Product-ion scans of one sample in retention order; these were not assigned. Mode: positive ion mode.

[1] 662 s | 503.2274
Mass | 503.2253 | 471.2007 | 219.2134 | 303.3460 | 443.2065 | 485.3367 | 55.9126 | 81.0706 | 305.1540 | 471.1648
Int. | 100 | 6 | 5 | 4 | 4 | 4 | 3 | 3 | 3 | 3

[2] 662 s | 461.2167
Mass | 461.2148 | 429.1890 | 401.1959 | 173.0964 | 429.1538 | 341.1388 | 383.1863 | 401.1606 | 95.0862 | 137.0460
Int. | 100 | 5 | 3 | 3 | 3 | 3 | 3 | 3 | 3 | 3

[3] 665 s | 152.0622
Mass | 152.0622 | 96.0894 | 110.1051 | 124.0841 | 109.0650 | 81.0705 | 95.0862 | 137.0363
Int. | 100 | 3 | 2 | 2 | 2 | 1 | 1 | 1

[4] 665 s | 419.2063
Mass | 419.2040 | 387.1782 | 303.3401 | 137.0459 | 359.1469 | 295.1325 | 253.1222 | 327.1589 | 271.1325 | 299.1277
Int. | 100 | 8 | 6 | 6 | 5 | 4 | 4 | 4 | 4 | 4

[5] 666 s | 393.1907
Mass | 393.1890 | 333.1485 | 303.3334 | 241.1224 | 217.9935 | 301.1432 | 361.1603 | 333.1889 | 223.1117 | 319.1541
Int. | 100 | 9 | 8 | 7 | 7 | 7 | 6 | 6 | 6 | 6

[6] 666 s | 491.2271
Mass | 491.2251 | 459.1996 | 367.1533 | 135.0805 | 473.2140 | 447.2357 | 459.1639 | 353.1396 | 325.1423 | 159.0806
Int. | 100 | 5 | 3 | 3 | 3 | 3 | 3 | 3 | 3 | 3

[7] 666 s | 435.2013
Mass | 435.1992 | 403.1728 | 403.3041 | 153.0661 | 303.3293 | 403.2589 | 241.1226 | 297.1488 | 315.1591 | 185.0964
Int. | 100 | 5 | 5 | 5 | 5 | 3 | 3 | 3 | 3 | 3

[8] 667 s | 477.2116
Mass | 477.2097 | 445.1852 | 303.3275 | 150.1282 | 367.1527 | 339.1589 | 53.0220 | 325.1429 | 303.3487 | 357.1696
Int. | 100 | 5 | 4 | 3 | 3 | 3 | 2 | 2 | 2 | 2

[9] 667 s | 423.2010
Mass | 423.1994 | 363.1586 | 405.2061 | 335.1644 | 395.1862 | 171.1168 | 145.1012 | 275.1434 | 133.1014 | 215.1072
Int. | 100 | 9 | 8 | 6 | 6 | 6 | 6 | 6 | 5 | 5

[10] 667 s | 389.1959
Mass | 389.1943 | 357.1688 | 329.1734 | 329.1372 | 297.1487 | 357.1321 | 269.1177 | 269.1537 | 311.1645 | 241.1224
Int. | 100 | 11 | 11 | 10 | 8 | 8 | 7 | 7 | 6 | 6

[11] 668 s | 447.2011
Mass | 447.1991 | 303.3298 | 415.1755 | 218.2052 | 84.0450 | 387.1801 | 147.0589 | 387.2168 | 338.2681 | 429.1904
Int. | 100 | 5 | 4 | 4 | 4 | 4 | 3 | 3 | 2 | 2

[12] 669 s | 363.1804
Mass | 363.1787 | 331.1526 | 303.1589 | 303.1385 | 303.1222 | 271.1336 | 229.1225 | 289.1431 | 335.1650 | 285.1487
Int. | 100 | 16 | 13 | 12 | 9 | 9 | 9 | 9 | 8 | 8

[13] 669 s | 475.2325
Mass | 475.2305 | 443.2060 | 415.2105 | 443.1691 | 295.1332 | 149.0961 | 253.1225 | 337.1802 | 383.1844 | 303.3350
Int. | 100 | 5 | 4 | 4 | 4 | 4 | 4 | 4 | 4 | 4

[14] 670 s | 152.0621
Mass | 152.0623 | 96.0893 | 111.0444 | 129.0547 | 81.0704 | 110.0605 | 110.1051 | 124.1205 | 96.0810
Int. | 100 | 3 | 2 | 2 | 2 | 2 | 2 | 2 | 1

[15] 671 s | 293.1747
Mass | 293.1731 | 265.1225 | 233.1327 | 265.1589 | 233.1174 | 251.1431 | 237.1269 | 233.0962 | 261.1483 | 261.1139
Int. | 100 | 10 | 10 | 8 | 7 | 7 | 6 | 6 | 6 | 5

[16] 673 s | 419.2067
Mass | 419.2044 | 387.1793 | 359.1838 | 327.1578 | 299.1277 | 271.1327 | 303.3401 | 387.1427 | 295.1331 | 309.1486
Int. | 100 | 7 | 6 | 4 | 4 | 4 | 3 | 3 | 3 | 3

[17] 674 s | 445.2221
Mass | 445.2200 | 413.1956 | 218.0740 | 385.1993 | 385.1654 | 279.1380 | 303.3286 | 353.1744 | 413.1595 | 283.1326
Int. | 100 | 9 | 7 | 6 | 6 | 5 | 5 | 5 | 5 | 4

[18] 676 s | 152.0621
Mass | 152.0622 | 124.0841 | 95.0862 | 135.1171 | 81.0705 | 96.0895 | 111.0444 | 110.1049 | 82.0740 | 124.0760
Int. | 100 | 3 | 3 | 2 | 2 | 2 | 2 | 2 | 2 | 2

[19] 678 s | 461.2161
Mass | 461.2148 | 303.3369 | 323.1653 | 429.1904 | 369.1695 | 133.1013 | 119.0858 | 443.2072 | 145.1013 | 121.1015
Int. | 100 | 4 | 3 | 3 | 3 | 3 | 3 | 3 | 3 | 3

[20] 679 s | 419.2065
Mass | 419.2042 | 387.1793 | 359.1853 | 299.1644 | 303.3380 | 267.1378 | 327.1593 | 309.1484 | 359.1479 | 253.1222
Int. | 100 | 7 | 5 | 4 | 4 | 4 | 4 | 3 | 3 | 3

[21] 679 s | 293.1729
Mass | 293.1728 | 265.1223 | 233.1327 | 265.1586 | 233.1176 | 251.1435 | 233.0960 | 237.1272 | 275.1434 | 219.1171
Int. | 100 | 4 | 3 | 3 | 3 | 2 | 2 | 2 | 2 | 2

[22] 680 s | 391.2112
Mass | 391.2098 | 331.1503 | 359.1461 | 359.1830 | 271.1329 | 299.1640 | 299.1268 | 281.1177 | 239.1070 | 225.1278
Int. | 100 | 10 | 7 | 7 | 6 | 6 | 6 | 6 | 5 | 5

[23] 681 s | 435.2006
Mass | 435.1989 | 403.1715 | 121.0399 | 403.2608 | 265.1223 | 241.1219 | 223.1114 | 173.0961 | 109.0653 | 255.1380
Int. | 100 | 5 | 5 | 4 | 4 | 3 | 3 | 3 | 3 | 3

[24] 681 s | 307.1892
Mass | 307.1884 | 275.1996 | 151.1120 | 279.1381 | 247.1483 | 275.1643 | 247.1330 | 247.1118 | 187.1119 | 275.1277
Int. | 100 | 5 | 5 | 4 | 4 | 4 | 4 | 4 | 4 | 3

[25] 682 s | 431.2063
Mass | 431.2045 | 399.1798 | 153.0410 | 371.1840 | 339.1592 | 311.1646 | 293.1538 | 353.1755 | 297.1489 | 128.0707
Int. | 100 | 6 | 5 | 5 | 4 | 3 | 3 | 3 | 3 | 3

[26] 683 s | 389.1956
Mass | 389.1939 | 329.1732 | 357.1679 | 297.1487 | 241.1225 | 269.1170 | 269.1543 | 329.1358 | 315.1562 | 279.1382
Int. | 100 | 9 | 8 | 7 | 5 | 5 | 5 | 5 | 5 | 4

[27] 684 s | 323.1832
Mass | 323.1828 | 86.0970 | 263.1068 | 291.2316 | 263.1431 | 93.0704 | 81.0706 | 109.0653 | 303.3372 | 197.2097
Int. | 100 | 2 | 2 | 2 | 2 | 2 | 2 | 2 | 2 | 2

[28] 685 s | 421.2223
Mass | 421.2199 | 136.1123 | 121.0399 | 403.2592 | 219.2371 | 303.3466 | 119.0859 | 241.1226 | 81.0705 | 329.1744
Int. | 100 | 10 | 9 | 8 | 7 | 6 | 6 | 6 | 6 | 6

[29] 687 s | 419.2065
Mass | 419.2046 | 387.1787 | 303.3434 | 217.9052 | 401.2895 | 387.2719 | 359.1810 | 225.1272 | 345.1694 | 267.1384
Int. | 100 | 5 | 4 | 4 | 4 | 3 | 3 | 3 | 3 | 3

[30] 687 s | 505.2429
Mass | 505.2406 | 303.3432 | 178.1593 | 473.2169 | 179.1627 | 251.1071 | 119.0859 | 199.1118 | 201.1279 | 107.0859
Int. | 100 | 6 | 6 | 4 | 4 | 2 | 2 | 2 | 2 | 2

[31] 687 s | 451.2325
Mass | 451.2298 | 119.0859 | 187.1117 | 211.1116 | 107.0859 | 183.1168 | 227.1070 | 391.1902 | 135.0805 | 261.1273
Int. | 100 | 7 | 6 | 6 | 6 | 6 | 6 | 6 | 5 | 5

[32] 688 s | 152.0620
Mass | 152.0622 | 96.0894 | 110.1048 | 95.0861 | 124.0759 | 110.0685 | 109.1019 | 81.0704 | 111.0446 | 51.0232
Int. | 100 | 5 | 4 | 3 | 3 | 2 | 2 | 2 | 2 | 2

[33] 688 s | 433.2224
Mass | 433.2198 | 303.3434 | 401.1926 | 341.1750 | 218.1018 | 253.1228 | 327.1593 | 373.2013 | 341.1387 | 121.1017
Int. | 100 | 6 | 5 | 4 | 4 | 4 | 3 | 3 | 3 | 3

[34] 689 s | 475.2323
Mass | 475.2303 | 443.2048 | 107.0861 | 443.1687 | 281.1175 | 93.0706 | 81.0706 | 157.1013 | 121.1014 | 159.0806
Int. | 100 | 4 | 4 | 3 | 3 | 3 | 3 | 2 | 2 | 2

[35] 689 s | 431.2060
Mass | 431.2043 | 399.1797 | 339.1590 | 371.1841 | 311.1628 | 303.3403 | 399.2168 | 371.2225 | 399.1455 | 353.1753
Int. | 100 | 6 | 4 | 4 | 4 | 3 | 3 | 3 | 3 | 3

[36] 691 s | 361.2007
Mass | 361.1995 | 301.1421 | 301.1783 | 329.1735 | 241.1225 | 159.1170 | 329.1378 | 269.1172 | 247.1337 | 287.1638
Int. | 100 | 9 | 8 | 8 | 6 | 6 | 6 | 5 | 5 | 5

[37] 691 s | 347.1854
Mass | 347.1835 | 287.1636 | 315.1579 | 287.1269 | 273.1481 | 329.1732 | 269.1542 | 227.1070 | 199.1119 | 255.1379
Int. | 100 | 10 | 9 | 6 | 6 | 5 | 5 | 5 | 5 | 5

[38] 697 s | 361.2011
Mass | 361.1994 | 301.1422 | 301.1771 | 329.1736 | 329.1360 | 227.1070 | 269.1535 | 287.1642 | 255.1382 | 241.1222
Int. | 100 | 9 | 8 | 8 | 7 | 6 | 6 | 6 | 5 | 5

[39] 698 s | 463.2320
Mass | 463.2297 | 431.2070 | 121.0399 | 153.0407 | 431.2908 | 303.3319 | 161.0960 | 119.0858 | 173.0961 | 213.0913
Int. | 100 | 5 | 4 | 4 | 3 | 3 | 3 | 3 | 3 | 3

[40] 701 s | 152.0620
Mass | 152.0622 | 110.1049 | 124.1204 | 124.0759 | 96.0895 | 134.1045 | 82.0739 | 124.0841 | 111.0807 | 108.0894
Int. | 100 | 4 | 2 | 2 | 2 | 2 | 2 | 1 | 1 | 1

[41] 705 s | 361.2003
Mass | 361.1990 | 301.1772 | 329.1743 | 301.1429 | 269.1538 | 287.1638 | 269.1172 | 303.3364 | 343.1884 | 301.1591
Int. | 100 | 8 | 7 | 5 | 4 | 4 | 4 | 4 | 4 | 4

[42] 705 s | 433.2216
Mass | 433.2194 | 401.1956 | 133.1012 | 95.0860 | 147.0804 | 107.0860 | 361.1985 | 373.2010 | 149.0961 | 227.1064
Int. | 100 | 5 | 3 | 3 | 3 | 3 | 3 | 3 | 2 | 2

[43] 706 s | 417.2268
Mass | 417.2254 | 385.2006 | 357.2048 | 357.1664 | 303.3333 | 385.1629 | 297.1485 | 218.8945 | 325.1799 | 311.1645
Int. | 100 | 6 | 5 | 4 | 4 | 4 | 3 | 3 | 3 | 3

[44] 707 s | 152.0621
Mass | 152.0621 | 134.1047 | 81.0705 | 110.1048 | 96.0893 | 124.0760 | 120.0525 | 106.0736 | 81.0471 | 86.0666
Int. | 100 | 2 | 2 | 2 | 2 | 2 | 1 | 1 | 1 | 1

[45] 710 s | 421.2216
Mass | 421.2195 | 303.3389 | 95.0861 | 377.2294 | 301.1590 | 145.1011 | 107.0859 | 109.1016 | 359.2195 | 81.0705
Int. | 100 | 5 | 3 | 3 | 3 | 3 | 3 | 3 | 2 | 2

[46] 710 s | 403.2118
Mass | 403.2095 | 371.1839 | 343.1886 | 311.1639 | 367.1895 | 241.1225 | 325.1792 | 303.3442 | 371.2206 | 283.1693
Int. | 100 | 8 | 6 | 5 | 5 | 5 | 4 | 4 | 4 | 4

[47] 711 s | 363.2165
Mass | 363.2149 | 303.1380 | 303.1747 | 345.3260 | 289.1590 | 335.1649 | 303.1950 | 331.1866 | 211.1117 | 275.1426
Int. | 100 | 6 | 6 | 5 | 5 | 5 | 5 | 5 | 4 | 4

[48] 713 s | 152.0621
Mass | 152.0622 | 124.0841 | 137.0599 | 134.1047 | 82.0739 | 96.0894 | 124.0760 | 124.1205
Int. | 100 | 3 | 2 | 2 | 2 | 2 | 2 | 1

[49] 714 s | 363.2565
Mass | 303.3393 | 218.8999 | 363.2519 | 251.0465 | 299.2582 | 303.1383 | 107.0859 | 217.1956 | 95.0860 | 289.1595
Int. | 100 | 81 | 79 | 60 | 58 | 58 | 53 | 52 | 49 | 48

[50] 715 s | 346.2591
Mass | 303.3398 | 314.2117 | 248.2373 | 272.1733 | 254.1620 | 81.0961 | 286.1876 | 119.9282
Int. | 100 | 41 | 29 | 23 | 23 | 23 | 22 | 17

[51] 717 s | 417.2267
Mass | 417.2244 | 385.2004 | 303.3372 | 325.1798 | 95.0859 | 357.2053 | 121.1013 | 353.1737 | 297.1480 | 157.1012
Int. | 100 | 5 | 4 | 4 | 4 | 3 | 3 | 3 | 3 | 3

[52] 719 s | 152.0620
Mass | 152.0619 | 124.0758 | 134.1048 | 124.0839 | 124.1200 | 81.0703 | 96.0893 | 110.1049 | 109.1018 | 137.0590
Int. | 100 | 3 | 3 | 3 | 2 | 2 | 2 | 2 | 2 | 2

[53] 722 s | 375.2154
Mass | 375.2143 | 343.1899 | 315.1923 | 283.1689 | 283.1329 | 195.1166 | 357.2421 | 191.0683 | 107.0858 | 213.1274
Int. | 100 | 5 | 4 | 3 | 3 | 2 | 2 | 2 | 2 | 2

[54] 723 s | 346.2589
Mass | 314.2108 | 314.1751 | 328.2997 | 206.1175 | 150.0551 | 286.1864 | 314.1461 | 286.1522 | 272.1730 | 303.3312
Int. | 100 | 97 | 69 | 68 | 61 | 54 | 48 | 41 | 38 | 37

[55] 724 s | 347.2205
Mass | 347.2198 | 287.1640 | 315.1572 | 315.1954 | 329.2101 | 273.1483 | 287.1985 | 273.1832 | 145.1013 | 241.1223
Int. | 100 | 4 | 3 | 3 | 2 | 2 | 2 | 2 | 2 | 2

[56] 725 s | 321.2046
Mass | 321.2040 | 289.1801 | 293.2109 | 303.1953 | 133.1012 | 261.1638 | 271.1686 | 145.1011 | 93.0704 | 81.0705
Int. | 100 | 3 | 2 | 2 | 2 | 2 | 2 | 2 | 1 | 1

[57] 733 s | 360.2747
Mass | 303.3342 | 80.0499 | 328.1908 | 342.2401 | 100.0371 | 116.0609 | 123.0664 | 200.8387 | 86.8731 | 66.9045
Int. | 100 | 42 | 27 | 25 | 21 | 21 | 20 | 19 | 17 | 17

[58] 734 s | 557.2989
Mass | 303.3416 | 525.2865 | 109.1015 | 81.0706 | 135.0802 | 107.0861 | 121.1014 | 137.0955 | 64.8852 | 135.1173
Int. | 100 | 68 | 57 | 51 | 51 | 50 | 48 | 45 | 41 | 38

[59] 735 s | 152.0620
Mass | 152.0622 | 110.1050 | 96.0895 | 134.1047 | 124.0839 | 124.0761 | 106.0739 | 109.1015 | 109.0652 | 82.0739
Int. | 100 | 4 | 4 | 3 | 2 | 2 | 2 | 2 | 2 | 2

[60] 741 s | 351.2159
Mass | 351.2147 | 303.3405 | 220.9329 | 319.1905 | 291.1737 | 208.2617 | 95.0860 | 291.1364 | 277.1961 | 93.0708
Int. | 100 | 5 | 4 | 3 | 2 | 2 | 2 | 2 | 2 | 2

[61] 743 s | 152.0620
Mass | 152.0619 | 124.0361 | 96.0892 | 82.0738 | 95.0859 | 124.0839 | 134.1044 | 110.1048 | 95.0498 | 93.0701
Int. | 100 | 5 | 4 | 3 | 3 | 3 | 2 | 2 | 2 | 2

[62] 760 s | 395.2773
Mass | 395.2769 | 359.2189 | 95.0861 | 335.2002 | 109.1015 | 171.1171 | 303.3268 | 363.1951 | 377.2484 | 107.0858
Int. | 100 | 1 | 1 | 1 | 1 | 1 | 1 | 1 | 1 | 1

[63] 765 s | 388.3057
Mass | 356.2940 | 217.9175 | 303.3476 | 303.3264 | 356.2576 | 356.2236 | 108.0813 | 190.1477 | 188.1165 | 329.2598
Int. | 100 | 90 | 65 | 40 | 30 | 29 | 26 | 20 | 19 | 19

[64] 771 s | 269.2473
Mass | 220.0108 | 209.1322 | 171.1171 | 227.1427 | 209.0958 | 251.1426 | 195.1171 | 241.1948 | 213.1273 | 234.1426
Int. | 100 | 78 | 75 | 70 | 56 | 54 | 50 | 49 | 49 | 43

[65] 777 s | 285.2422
Mass | 225.1639 | 211.1486 | 183.1168 | 267.2105 | 159.1167 | 197.1324 | 219.1931 | 225.1274 | 257.1900 | 147.1169
Int. | 100 | 99 | 80 | 74 | 71 | 66 | 65 | 60 | 59 | 55

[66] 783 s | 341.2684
Mass | 341.2666 | 220.8774 | 145.1015 | 171.1167 | 81.0705 | 141.1277 | 95.0863 | 197.1324 | 131.0857 | 135.1171
Int. | 100 | 5 | 4 | 4 | 4 | 4 | 3 | 3 | 3 | 3

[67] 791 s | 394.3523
Mass | 394.3488 | 303.3434 | 224.7843 | 250.7379 | 154.1220 | 297.9435 | 284.3227 | 81.0705 | 344.2619 | 163.0585
Int. | 100 | 37 | 21 | 20 | 19 | 18 | 17 | 17 | 17 | 16

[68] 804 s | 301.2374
Mass | 286.0478 | 199.1117 | 133.1015 | 227.1431 | 159.1170 | 283.2055 | 147.1170 | 171.1168 | 241.1581 | 121.1015
Int. | 100 | 64 | 60 | 59 | 53 | 48 | 48 | 48 | 45 | 45

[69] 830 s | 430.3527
Mass | 303.3363 | 171.0140 | 412.3222 | 398.2702 | 398.3060 | 256.7632 | 73.0056 | 91.0378 | 95.9261
Int. | 100 | 54 | 40 | 37 | 29 | 16 | 16 | 15 | 14

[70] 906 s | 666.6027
Mass | 171.0140 | 391.3058 | 643.5876 | 155.0191 | 194.0300 | 178.0348 | 212.0406 | 414.3224 | 407.3005 | 153.0038
Int. | 100 | 34 | 31 | 23 | 21 | 9 | 6 | 5 | 4 | 3

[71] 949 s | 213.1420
Mass | 213.1418 | 145.0429 | 195.1313 | 129.0481 | 197.1105 | 179.0999 | 131.0273 | 147.0220
Int. | 100 | 15 | 14 | 8 | 7 | 3 | 2 | 1

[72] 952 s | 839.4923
Mass | 839.4918 | 583.2521 | 329.0275 | 270.9858 | 226.9514 | 301.2113 | 288.9961 | 198.9648 | 158.9640 | 362.9268
Int. | 100 | 79 | 24 | 18 | 9 | 8 | 5 | 3 | 3 | 3

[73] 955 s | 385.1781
Mass | 385.1785 | 303.3406 | 268.2633 | 344.1354 | 313.3656 | 199.2256 | 161.0375
Int. | 100 | 6 | 5 | 1 | 1 | 1 | 1

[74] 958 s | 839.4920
Mass | 839.4922 | 583.2523 | 329.0280 | 270.9860 | 301.2119 | 303.3318 | 219.9083 | 288.9962 | 228.9757 | 219.8979
Int. | 100 | 89 | 24 | 22 | 7 | 7 | 4 | 3 | 3 | 3

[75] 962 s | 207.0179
Mass | 147.0806 | 161.0963 | 189.0913 | 192.0938 | 147.1172 | 165.0916 | 175.0753 | 119.0860 | 179.1068 | 133.0651
Int. | 100 | 69 | 65 | 58 | 56 | 42 | 39 | 38 | 38 | 37

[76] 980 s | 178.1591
Mass | 178.1591 | 154.9692 | 146.9612 | 131.9532 | 169.9774 | 128.9510 | 150.0914 | 119.0496 | 150.0549 | 173.0058
Int. | 100 | 20 | 3 | 2 | 2 | 1 | 1 | 1 | 1 | 1

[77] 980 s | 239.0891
Mass | 239.0900 | 211.0755 | 193.1009 | 211.1120 | 183.1172 | 183.0810 | 224.7686 | 211.1480 | 197.0964 | 197.1319
Int. | 100 | 44 | 30 | 27 | 22 | 22 | 20 | 17 | 17 | 16

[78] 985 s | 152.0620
Mass | 128.9749 | 129.9790 | 146.9745 | 128.9868 | 119.9435 | 142.9594 | 69.9435 | 146.9813 | 148.9773 | 142.9497
Int. | 100 | 94 | 92 | 85 | 85 | 82 | 76 | 66 | 66 | 63

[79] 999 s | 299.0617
Mass | 299.0619 | 283.0310 | 239.1064 | 281.0512 | 253.0853 | 178.9355 | 267.1389 | 239.0708 | 239.1440 | 224.2712
Int. | 100 | 7 | 7 | 6 | 4 | 3 | 3 | 3 | 3 | 2

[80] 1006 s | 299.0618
Mass | 299.0617 | 283.0301 | 281.0515 | 239.1062 | 211.1106 | 239.1417 | 291.7494 | 291.2195 | 239.0701 | 261.8829
Int. | 100 | 7 | 3 | 3 | 3 | 2 | 2 | 2 | 2 | 2

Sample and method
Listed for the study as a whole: Synechococcus, environmental samples
Mass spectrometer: Orbitrap QExactive HF
Preparation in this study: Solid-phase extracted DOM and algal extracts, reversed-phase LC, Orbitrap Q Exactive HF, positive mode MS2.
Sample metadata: material: mixture of algal extract and marine DOM
Study: DOM Interlab-LCMS 2021 - lab15
